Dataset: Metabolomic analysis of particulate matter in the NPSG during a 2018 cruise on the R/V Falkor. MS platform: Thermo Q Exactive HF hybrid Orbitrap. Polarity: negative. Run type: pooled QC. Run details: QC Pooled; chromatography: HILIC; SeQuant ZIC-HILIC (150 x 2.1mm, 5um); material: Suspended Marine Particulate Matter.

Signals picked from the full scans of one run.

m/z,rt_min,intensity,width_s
60.957,21.04,3.2e5,41
96.969,21.04,2.5e5,43
61.009,21.04,1.7e5,12
110.024,21.04,1.5e5,8
173.977,21.04,1.3e5,19
76.987,21.04,1.2e5,12
61.036,21.06,2.2e5,11
84.008,21.06,1.9e5,34
104.024,21.06,1.3e5,11
157.015,21.06,1.2e5,33
85.028,21.06,9.6e4,11
98.966,21.10,8.5e4,12
94.004,21.13,1.7e5,6
99.044,21.13,1.1e5,10
200.094,21.13,9.4e4,6
110.024,21.13,7.6e4,6
72.008,21.15,9.2e4,6
191.093,21.15,7.0e4,6
172.976,21.16,3.1e5,79
94.913,21.18,1.4e5,21
177.041,21.20,1.0e5,10
125.899,21.20,9.4e4,18
133.984,21.21,3.1e5,16
61.027,21.21,2.7e5,24
101.023,21.21,9.2e4,6
60.870,21.23,4.7e5,11
206.952,21.23,1.2e5,6
149.054,21.23,8.0e4,11
60.975,21.26,2.0e5,7
173.082,21.27,2.5e5,22
135.055,21.27,2.4e5,22
190.073,21.27,1.8e5,25
205.072,21.27,1.8e5,9
161.082,21.27,1.8e5,20
158.035,21.27,1.4e5,12
185.082,21.27,1.3e5,16
128.034,21.27,9.9e4,7
156.056,21.27,8.2e4,6
61.018,21.29,3.1e5,6
72.008,21.29,1.2e5,7
61.009,21.30,1.7e5,18
60.974,21.30,1.7e5,47
228.089,21.30,1.3e5,9
117.019,21.30,1.2e5,7
76.003,21.32,1.6e5,19
304.921,21.32,1.3e5,14
92.032,21.32,1.2e5,11
137.046,21.32,1.2e5,5
89.023,21.32,1.2e5,4
104.024,21.32,1.1e5,6
255.100,21.32,8.2e4,16
111.055,21.33,3.7e5,21
115.039,21.33,1.5e5,49
162.030,21.35,7.7e4,6
82.040,21.37,4.2e5,22
134.071,21.37,1.7e5,17
133.059,21.37,1.3e5,11
98.966,21.37,1.2e5,8
96.911,21.37,1.2e5,8
175.062,21.38,4.5e5,18
174.067,21.38,1.7e5,36
165.077,21.38,1.4e5,22
191.093,21.38,1.4e5,14
283.264,21.38,1.4e5,64
203.093,21.38,1.3e5,41
199.062,21.38,1.3e5,13
198.078,21.40,1.9e5,22
227.300,21.40,1.9e5,36
216.089,21.41,2.1e5,20
213.089,21.41,9.6e4,9
188.954,21.41,8.5e4,7
345.888,21.43,1.5e5,8
114.985,21.44,2.3e5,7
141.965,21.46,4.0e5,10
61.004,21.46,3.0e5,16
227.304,21.46,1.6e5,13
495.835,21.46,1.5e5,5
158.007,21.46,1.1e5,8
168.077,21.46,8.5e4,8
171.067,21.47,5.6e5,22
107.043,21.47,4.5e5,18
147.067,21.47,4.3e5,17
186.078,21.47,3.4e5,19
133.040,21.47,2.9e5,10
172.062,21.47,2.5e5,11
196.935,21.47,2.0e5,5
156.056,21.47,1.9e5,10
183.067,21.47,1.7e5,21
228.089,21.47,1.6e5,6
160.062,21.47,1.6e5,13
184.062,21.47,1.6e5,25
280.906,21.47,1.5e5,15
172.051,21.47,8.1e4,8
180.077,21.47,8.1e4,10
159.067,21.49,5.2e5,18
149.046,21.49,3.9e5,29
187.062,21.49,3.3e5,11
160.051,21.49,3.0e5,18
173.046,21.49,2.8e5,15
61.027,21.49,2.8e5,5
238.949,21.49,2.6e5,65
201.078,21.49,2.0e5,26
210.078,21.49,1.6e5,5
239.923,21.49,1.5e5,8
164.082,21.49,1.1e5,13
142.962,21.50,3.4e5,14
283.907,21.50,2.4e5,6
612.797,21.50,1.7e5,5
60.975,21.50,1.3e5,11
115.014,21.58,4.1e5,5
143.045,21.58,2.3e5,5
104.024,21.58,2.3e5,10
85.040,21.58,2.0e5,5
74.019,21.58,1.9e5,5
69.016,21.58,1.7e5,5
112.051,21.58,1.2e5,5
167.057,21.58,1.2e5,5
115.050,21.58,1.2e5,5
198.052,21.58,1.1e5,4
80.013,21.58,1.1e5,4
140.034,21.58,1.1e5,5
77.013,21.58,1.0e5,5
108.027,21.58,1.0e5,7
114.030,21.58,9.7e4,5
133.015,21.58,9.1e4,5
93.028,21.58,9.1e4,5
143.009,21.58,7.7e4,5
186.051,21.58,7.5e4,5
117.030,21.58,7.4e4,5
115.003,21.58,6.9e4,5
205.036,21.58,5.6e4,5
157.061,21.58,5.4e4,5
141.066,21.58,5.4e4,5
197.057,21.58,4.6e4,5
